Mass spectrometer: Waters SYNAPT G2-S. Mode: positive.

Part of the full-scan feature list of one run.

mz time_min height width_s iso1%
173.074 2.68 2.3e2 27 -
383.262 2.68 2.2e2 23 -
181.104 2.68 2.1e2 21 -
182.130 2.68 1.1e2 14 -
168.994 2.68 1.0e2 11 -
195.907 2.70 4.3e2 13 -
104.002 2.70 2.9e2 25 -
219.052 2.70 2.3e2 8 -
138.957 2.70 1.7e2 21 -
120.006 2.70 1.6e2 11 -
122.053 2.74 3.8e2 5 -
98.963 2.74 3.7e2 8 -
213.886 2.74 2.3e2 15 -
109.963 2.74 1.6e2 11 -
272.879 2.74 1.4e2 11 -
149.017 2.76 2.5e2 17 -
118.080 2.76 2.0e2 17 -
138.983 2.76 1.8e2 11 -
145.029 2.76 1.8e2 16 -
140.954 2.76 1.7e2 11 -
78.977 2.78 1.9e2 18 -
201.883 2.78 1.2e2 15 -
112.961 2.78 9.2e1 14 -
139.957 2.80 2.8e2 9 -
114.962 2.80 2.4e2 15 -
191.912 2.80 2.0e2 8 -
93.967 2.80 1.2e2 9 -
214.915 2.82 3.4e2 7 -
209.978 2.82 2.5e2 13 -
142.956 2.84 2.3e2 17 -
150.909 2.84 1.8e2 5 -
90.970 2.84 9.1e1 10 -
125.980 2.86 4.0e2 11 -
284.293 2.86 3.5e2 18 -
181.927 2.86 3.4e2 8 -
124.967 2.86 2.0e2 9 -
96.965 2.86 1.1e2 22 -
99.962 2.87 3.3e2 4 -
209.921 2.87 2.6e2 12 -
192.140 2.87 1.9e2 9 -
171.973 2.87 1.8e2 19 -
181.980 2.87 1.3e2 28 -
114.060 2.87 1.0e2 23 -
187.122 2.87 9.9e1 11 -
347.818 2.87 7.8e1 9 -
173.072 2.89 3.0e2 9 -
170.092 2.89 2.8e2 10 -
207.980 2.89 1.5e2 8 -
124.950 2.89 1.5e2 20 -
104.002 2.91 3.9e2 8 -
219.933 2.91 2.7e2 9 -
384.272 2.91 2.0e2 7 -
94.958 2.91 1.9e2 7 -
156.885 2.91 7.7e1 7 -
214.137 2.96 2.6e2 11 -
209.924 2.96 2.2e2 20 -
91.047 2.96 1.7e2 9 -
194.115 2.98 3.1e2 24 -
140.989 2.98 2.2e2 18 -
429.253 2.98 1.8e2 10 -
168.949 2.98 1.5e2 29 -
213.117 2.98 9.8e1 8 -
138.962 2.99 1.3e2 17 -
156.955 2.99 8.9e1 9 -
274.878 3.00 1.4e2 16 -
429.246 3.01 2.5e2 52 -
183.111 3.01 2.1e2 9 -
413.277 3.01 1.9e2 11 -
140.063 3.01 1.9e2 5 -
183.091 3.01 1.5e2 6 -
105.026 3.03 2.4e2 9 -
177.123 3.03 2.3e2 40 -
161.091 3.03 2.2e2 6 -
293.107 3.03 2.2e2 25 -
214.916 3.03 1.1e2 12 -
109.961 3.03 9.8e1 6 -
246.859 3.05 3.5e2 11 -
111.962 3.05 3.2e2 7 -
229.137 3.05 1.8e2 25 -
143.953 3.05 1.6e2 20 -
172.978 3.05 1.5e2 6 -
152.973 3.05 1.1e2 24 -
192.143 3.07 2.5e2 8 -
86.946 3.07 2.3e2 6 -
223.902 3.07 1.4e2 16 -
191.914 3.07 1.3e2 12 -
140.955 3.07 1.2e2 9 -
192.935 3.09 2.8e2 9 -
177.942 3.09 1.8e2 23 -
368.274 3.09 1.8e2 9 -
96.930 3.09 1.6e2 12 -
116.021 3.09 9.5e1 13 -
131.923 3.10 4.0e2 16 -
158.968 3.10 1.8e2 13 -
163.035 3.10 1.6e2 9 -
98.965 3.10 1.6e2 9 -
296.907 3.10 1.0e2 12 -
192.157 3.12 3.5e2 38 -
391.269 3.12 1.6e2 26 -
383.258 3.12 1.6e2 13 -
111.962 3.16 2.7e2 18 -
280.871 3.16 1.7e2 12 -
126.981 3.16 1.6e2 21 -
118.017 3.16 1.5e2 11 -
96.965 3.16 1.4e2 14 -
109.963 3.16 1.4e2 14 -
103.948 3.16 1.1e2 7 -
92.993 3.18 1.8e2 22 -
384.266 3.18 1.8e2 11 -
246.862 3.18 1.5e2 8 -
90.970 3.18 1.4e2 23 -
217.102 3.20 1.2e2 11 -
184.989 3.22 4.0e2 9 -
171.145 3.22 3.8e2 14 -
209.925 3.22 3.6e2 19 -
170.091 3.22 2.4e2 15 -
214.138 3.22 2.4e2 17 -
204.114 3.22 1.9e2 14 -
158.035 3.22 9.6e1 5 -
140.960 3.24 3.6e2 15 -
141.929 3.24 1.7e2 14 -
174.144 3.24 1.4e2 11 -
279.864 3.24 1.3e2 14 -
134.936 3.26 4.6e2 23 -
219.932 3.26 1.8e2 24 -
137.957 3.28 4.0e2 8 -
101.958 3.28 2.0e2 6 -
154.970 3.28 1.7e2 12 -
220.107 3.28 1.4e2 15 -
187.122 3.28 1.4e2 21 -
124.966 3.28 1.3e2 15 -
102.006 3.30 3.5e2 8 -
161.006 3.31 4.0e2 9 -
284.294 3.31 3.6e2 17 -
413.270 3.33 1.5e2 9 -
92.959 3.33 1.4e2 14 -
229.139 3.33 1.2e2 7 -
280.872 3.38 2.9e2 11 -
223.904 3.38 1.7e2 18 -
139.957 3.40 3.1e2 21 -
190.929 3.40 2.2e2 10 -
309.187 3.40 1.4e2 9 -
140.063 3.40 1.4e2 12 -
168.949 3.40 7.2e1 5 -
93.967 3.41 2.4e2 11 -
179.102 3.41 1.8e2 6 -
163.107 3.41 1.5e2 10 -
127.949 3.41 1.2e2 17 -
284.237 3.43 2.0e2 4 -
150.907 3.44 2.3e2 8 -
151.916 3.44 2.3e2 11 -
109.962 3.44 1.8e2 11 -
268.909 3.46 3.2e2 7 -
154.977 3.46 2.4e2 19 -
149.091 3.46 1.1e2 15 -
214.911 3.48 3.1e2 7 -
156.956 3.48 2.1e2 24 -
162.933 3.48 2.0e2 12 -
116.022 3.48 1.6e2 38 -
384.271 3.48 1.4e2 22 -
116.969 3.50 2.7e2 30 -
368.275 3.50 1.9e2 18 -
301.076 3.52 3.3e2 21 -
126.965 3.52 2.9e2 9 -
222.127 3.52 1.2e2 11 -
209.923 3.54 3.1e2 10 -
246.860 3.54 2.5e2 12 -
138.966 3.55 3.9e2 10 -
100.925 3.55 2.0e2 22 -
110.003 3.55 1.5e2 13 -
214.917 3.59 4.1e2 15 -
135.074 3.59 2.6e2 14 -
219.055 3.59 1.8e2 18 -
170.092 3.59 1.3e2 12 -
213.885 3.59 1.2e2 16 -
197.124 3.60 4.0e2 8 -
184.880 3.60 1.8e2 6 -
229.140 3.60 1.7e2 12 -
282.907 3.60 1.5e2 14 -
78.978 3.60 1.1e2 15 -
193.926 3.62 2.3e2 22 -
178.904 3.62 1.6e2 24 -
93.967 3.62 1.5e2 11 -
182.957 3.66 3.6e2 15 -
140.996 3.66 2.8e2 21 -
136.916 3.66 2.1e2 30 -
168.007 3.66 1.7e2 18 -
86.946 3.66 1.6e2 18 -
177.942 3.66 1.4e2 5 -
124.964 3.66 1.3e2 13 -
112.965 3.66 9.4e1 5 -
246.862 3.68 3.3e2 17 -
163.034 3.68 2.5e2 8 -
250.116 3.68 2.3e2 8 -
279.865 3.68 1.9e2 12 -
94.959 3.68 1.5e2 15 -
114.954 3.68 1.2e2 21 -
268.911 3.69 2.0e2 12 -
140.062 3.69 1.6e2 6 -
158.968 3.69 1.4e2 12 -
114.977 3.69 1.4e2 10 -
135.982 3.69 9.7e1 10 -
161.006 3.71 3.5e2 10 -
141.977 3.71 3.3e2 9 -
176.980 3.71 2.0e2 13 -
104.002 3.73 3.7e2 10 -
166.953 3.73 2.6e2 12 -
114.958 3.73 2.4e2 7 -
413.270 3.73 2.2e2 14 -
191.913 3.73 1.9e2 16 -
86.011 3.73 1.5e2 8 -
138.956 3.73 1.4e2 10 -
241.884 3.73 1.1e2 7 -
124.949 3.73 9.8e1 9 -
149.017 3.75 3.1e2 17 -
280.875 3.75 2.1e2 7 -
429.247 3.75 2.1e2 13 -
199.176 3.75 1.9e2 13 -
160.959 3.75 1.3e2 22 -
141.930 3.75 1.2e2 7 -
199.004 3.75 1.1e2 10 -
285.297 3.75 1.1e2 17 -
293.108 3.75 1.0e2 14 -
92.960 3.75 6.5e1 17 -
125.979 3.79 2.7e2 13 -
150.908 3.79 1.0e2 7 -
264.900 3.79 9.4e1 8 -
123.075 3.79 6.8e1 11 -
182.955 3.80 3.7e2 7 -
136.925 3.80 2.8e2 10 -
105.027 3.80 1.8e2 8 -
151.916 3.82 1.9e2 21 -
217.104 3.82 1.3e2 26 -
103.950 3.82 1.2e2 8 -
182.129 3.82 9.4e1 9 -
138.960 3.83 2.4e2 6 -
143.953 3.83 2.2e2 17 -
179.058 3.83 2.0e2 13 -
209.977 3.83 1.5e2 14 -
126.982 3.83 1.5e2 19 -
102.007 3.83 1.5e2 5 -
92.993 3.83 1.2e2 14 -
268.907 3.85 2.8e2 9 -
156.957 3.85 1.8e2 5 -
115.001 3.85 9.7e1 10 -
219.054 3.86 1.6e2 11 -
101.957 3.86 1.3e2 11 -
162.931 3.86 1.3e2 14 -
258.886 3.86 1.3e2 10 -
142.960 3.88 3.4e2 6 -
181.104 3.88 2.2e2 25 -
182.186 3.88 1.4e2 10 -
98.977 3.88 1.2e2 12 -
296.908 3.88 1.2e2 7 -
102.948 3.88 1.1e2 15 -
368.274 3.88 9.9e1 8 -
131.076 3.89 2.3e2 17 -
384.265 3.89 1.3e2 14 -
181.929 3.91 1.7e2 5 -
86.946 3.91 1.6e2 7 -
152.974 3.91 1.5e2 13 -
127.950 3.93 1.9e2 7 -
312.326 3.94 3.1e2 7 -
161.090 3.94 2.8e2 14 -
116.967 3.94 2.8e2 4 -
138.981 3.94 1.9e2 11 -
170.924 3.94 1.7e2 10 -
122.054 3.94 1.4e2 8 -
187.122 3.94 1.4e2 23 -
140.997 3.95 2.1e2 10 -
236.935 3.95 1.9e2 10 -
220.931 3.95 1.6e2 6 -
222.955 3.95 8.6e1 4 -
193.928 3.96 1.7e2 13 -
157.997 3.96 1.2e2 6 -
100.950 3.96 2.6e2 7 -
177.943 3.96 2.5e2 13 -
199.177 3.96 2.1e2 9 -
383.265 3.96 1.9e2 16 -
99.962 3.96 1.8e2 14 -
241.878 3.96 1.4e2 6 -
163.070 3.96 7.8e1 6 -
284.293 4.00 4.0e2 8 -
111.961 4.00 2.4e2 7 -
141.979 4.00 2.3e2 10 -
98.979 4.00 1.4e2 8 -
202.890 4.00 1.2e2 8 -
136.070 4.00 1.1e2 6 -
246.858 4.01 2.3e2 5 -
138.964 4.01 2.0e2 6 -
209.977 4.01 2.0e2 13 -
91.048 4.01 2.0e2 6 -
90.969 4.01 1.4e2 21 -
114.977 4.01 1.3e2 9 -
280.871 4.01 1.1e2 5 -
184.988 4.03 3.3e2 9 -
192.935 4.03 2.8e2 3 -
219.930 4.03 1.8e2 7 -
109.962 4.03 1.7e2 10 -
138.956 4.04 1.9e2 5 -
229.139 4.04 1.8e2 7 -
214.139 4.04 1.3e2 4 -
312.324 4.05 2.0e2 6 -
124.949 4.05 1.2e2 9 -
158.970 4.05 1.0e2 14 -
140.957 4.06 2.6e2 7 -
174.142 4.06 2.0e2 5 -
130.001 4.06 1.8e2 12 -
268.909 4.07 2.7e2 13 -
192.143 4.07 2.5e2 8 -
190.929 4.07 2.4e2 4 -
157.077 4.07 1.3e2 8 -
104.002 4.08 3.9e2 21 -
140.960 4.08 2.8e2 16 -
92.960 4.08 2.3e2 4 -
114.963 4.08 2.0e2 10 -
214.137 4.08 1.8e2 8 -
430.251 4.08 7.5e1 5 -
151.918 4.09 1.3e2 8 -
181.103 4.10 2.4e2 9 -
260.934 4.10 1.0e2 10 -
195.116 4.10 8.2e1 7 -
258.883 4.11 2.0e2 10 -
93.968 4.11 1.4e2 6 -
311.205 4.11 1.3e2 3 -
94.959 4.11 1.2e2 3 -
171.143 4.12 4.2e2 5 -
181.981 4.12 1.3e2 7 -
141.929 4.12 1.3e2 15 -
312.330 4.13 3.9e2 4 -
181.928 4.13 2.4e2 11 -
126.980 4.13 2.3e2 10 -
170.091 4.13 2.3e2 3 -
154.984 4.13 2.1e2 7 -
171.146 4.14 3.8e2 23 -
219.049 4.14 1.2e2 6 -
196.000 4.14 9.6e1 3 -
125.979 4.16 3.0e2 4 -
142.957 4.16 2.6e2 9 -
154.976 4.16 2.6e2 9 -
293.107 4.16 2.2e2 8 -
241.884 4.16 1.4e2 10 -
187.120 4.16 1.2e2 5 -
131.075 4.16 1.2e2 7 -
183.956 4.16 7.5e1 8 -
166.953 4.17 1.9e2 7 -
102.946 4.17 1.6e2 9 -
112.949 4.17 1.4e2 29 -
133.920 4.17 1.2e2 7 -
168.950 4.17 1.2e2 9 -
114.059 4.17 6.5e1 6 -
118.080 4.20 2.9e2 17 -
140.996 4.20 2.7e2 6 -
139.957 4.20 2.1e2 15 -
172.972 4.20 1.8e2 14 -
110.001 4.20 1.8e2 11 -
111.085 4.20 1.5e2 21 -
101.958 4.20 1.2e2 7 -
111.962 4.22 3.7e2 11 -
136.916 4.22 2.5e2 7 -
199.178 4.22 2.2e2 9 -
162.931 4.22 2.2e2 7 -
192.933 4.22 2.1e2 9 -
172.127 4.22 1.7e2 10 -
116.022 4.22 9.9e1 12 -
273.886 4.22 7.7e1 6 -
105.026 4.23 3.3e2 9 -
193.925 4.23 2.6e2 9 -
136.070 4.23 1.6e2 13 -
131.944 4.23 8.8e1 12 -
102.006 4.24 3.8e2 8 -
312.325 4.24 2.5e2 9 -
195.906 4.24 1.9e2 10 -
230.888 4.25 4.5e2 13 -
195.908 4.25 2.8e2 20 -
195.117 4.25 2.2e2 11 -
127.949 4.25 1.4e2 8 -
140.063 4.25 1.2e2 5 -
141.979 4.26 2.5e2 7 -
124.950 4.26 2.3e2 9 -
281.099 4.26 2.2e2 5 -
127.973 4.27 3.6e2 11 -
413.275 4.27 2.9e2 5 -
268.911 4.27 2.0e2 7 -
177.122 4.27 2.0e2 6 -
126.980 4.27 1.9e2 16 -
192.945 4.27 1.8e2 6 -
122.053 4.27 1.7e2 2 -
285.295 4.27 1.2e2 8 -
155.113 4.27 1.0e2 12 -
173.926 4.27 9.5e1 4 -
214.914 4.28 4.6e2 22 -
214.138 4.28 2.4e2 3 -
140.990 4.28 1.4e2 11 -
135.112 4.28 7.4e1 4 -
209.924 4.30 4.4e2 7 -
241.881 4.30 2.1e2 10 -
86.946 4.30 1.5e2 12 -
176.980 4.30 1.3e2 11 -
233.073 4.30 1.2e2 4 -
